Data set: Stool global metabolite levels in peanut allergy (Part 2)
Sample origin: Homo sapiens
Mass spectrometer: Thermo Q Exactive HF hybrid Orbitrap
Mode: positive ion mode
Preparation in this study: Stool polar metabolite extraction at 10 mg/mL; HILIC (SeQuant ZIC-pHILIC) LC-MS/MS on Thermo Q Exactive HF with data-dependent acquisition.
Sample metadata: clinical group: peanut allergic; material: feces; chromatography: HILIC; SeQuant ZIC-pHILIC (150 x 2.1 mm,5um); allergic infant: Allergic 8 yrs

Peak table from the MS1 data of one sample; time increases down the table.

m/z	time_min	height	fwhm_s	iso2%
204.1601	8.17	3.6e5	13	-
212.1022	8.17	3.3e5	17	-
357.1092	8.17	3.1e5	17	-
292.1854	8.17	3.0e5	14	-
441.1997	8.17	2.5e5	11	-
233.1500	8.17	2.5e5	11	-
250.1278	8.17	2.5e5	21	-
248.1478	8.17	2.4e5	22	-
357.2011	8.17	2.0e5	22	-
300.1453	8.17	1.8e5	20	-
150.4948	8.17	1.6e5	10	-
357.1126	8.19	3.2e5	14	-
292.2095	8.19	2.3e5	11	-
316.1854	8.19	2.0e5	6	-
300.1422	8.19	1.8e5	10	-
225.1243	8.19	1.8e5	11	-
194.0810	8.19	1.7e5	10	-
224.1470	8.19	1.5e5	38	-
344.1444	8.19	1.5e5	52	-
258.1329	8.19	1.4e5	8	-
142.0696	8.22	2.8e5	6	-
158.0679	8.22	2.4e5	6	-
149.6225	8.22	2.3e5	18	-
149.9919	8.22	2.1e5	13	-
172.0798	8.22	1.5e5	11	-
191.1061	8.22	1.4e5	13	-
148.0429	8.25	6.7e5	12	-
102.0554	8.25	6.5e5	15	-
297.1426	8.25	4.7e5	18	-
229.1173	8.25	3.9e5	22	-
272.1222	8.25	3.9e5	36	-
231.1689	8.25	3.3e5	24	-
244.1189	8.25	2.1e5	19	-
234.0859	8.25	1.9e5	7	-
228.0984	8.25	1.7e5	9	-
427.1610	8.25	1.7e5	9	-
441.2041	8.25	1.3e5	12	-
178.1076	8.25	1.3e5	25	-
427.1676	8.25	1.2e5	7	-
257.1117	8.27	7.3e5	20	-
114.0554	8.27	4.9e5	10	-
151.0556	8.27	3.6e5	16	-
244.1301	8.27	2.9e5	16	-
341.1687	8.27	2.6e5	12	-
183.0743	8.27	2.1e5	10	-
150.4963	8.27	2.1e5	14	-
204.1236	8.27	2.1e5	13	-
187.0361	8.27	1.9e5	15	-
216.1219	8.27	1.8e5	22	-
234.0884	8.27	1.8e5	12	-
269.1506	8.27	1.8e5	35	-
240.0957	8.27	1.7e5	13	-
87.0269	8.27	1.6e5	12	-
171.1495	8.27	1.4e5	65	-
313.1385	8.27	1.4e5	10	-
118.0655	8.27	1.3e5	22	-
316.1874	8.27	1.3e5	9	-
353.1697	8.27	1.2e5	40	-
150.4618	8.27	1.2e5	10	-
74.0607	8.27	1.2e5	11	-
213.0858	8.30	5.9e5	12	-
297.1455	8.30	5.0e5	18	-
212.1036	8.30	4.5e5	10	-
222.1342	8.30	3.8e5	10	-
272.1250	8.30	3.6e5	29	-
138.0488	8.30	3.5e5	13	-
243.1323	8.30	3.4e5	22	-
152.1282	8.30	3.1e5	21	-
226.0716	8.30	3.1e5	10	-
262.0929	8.30	2.8e5	14	-
155.0690	8.30	2.8e5	13	-
176.0925	8.30	2.8e5	9	-
255.1347	8.30	2.7e5	11	-
159.0918	8.30	2.6e5	14	-
146.0604	8.30	2.5e5	11	-
262.0903	8.30	2.5e5	15	-
310.1411	8.30	2.4e5	12	-
327.1893	8.30	2.4e5	17	-
248.1843	8.30	2.3e5	13	-
295.1269	8.30	2.2e5	19	-
199.0714	8.30	2.1e5	18	-
301.1744	8.30	1.9e5	9	-
228.0971	8.30	1.9e5	15	-
248.1866	8.30	1.8e5	10	-
227.0799	8.30	1.4e5	16	-
356.2157	8.30	1.4e5	12	-
144.0810	8.30	1.3e5	12	-
109.0637	8.30	1.3e5	8	-
316.1386	8.30	1.3e5	43	-
314.1699	8.30	1.2e5	15	-
199.0789	8.30	1.2e5	7	-
210.1127	8.30	1.2e5	17	-
182.1024	8.30	1.1e5	9	-
309.1789	8.32	6.9e5	22	-
240.1237	8.32	6.3e5	22	-
174.1241	8.32	4.3e5	12	-
144.9823	8.32	3.4e5	6	-
158.0682	8.32	2.9e5	7	-
285.1456	8.32	2.6e5	13	-
327.1926	8.32	2.2e5	14	-
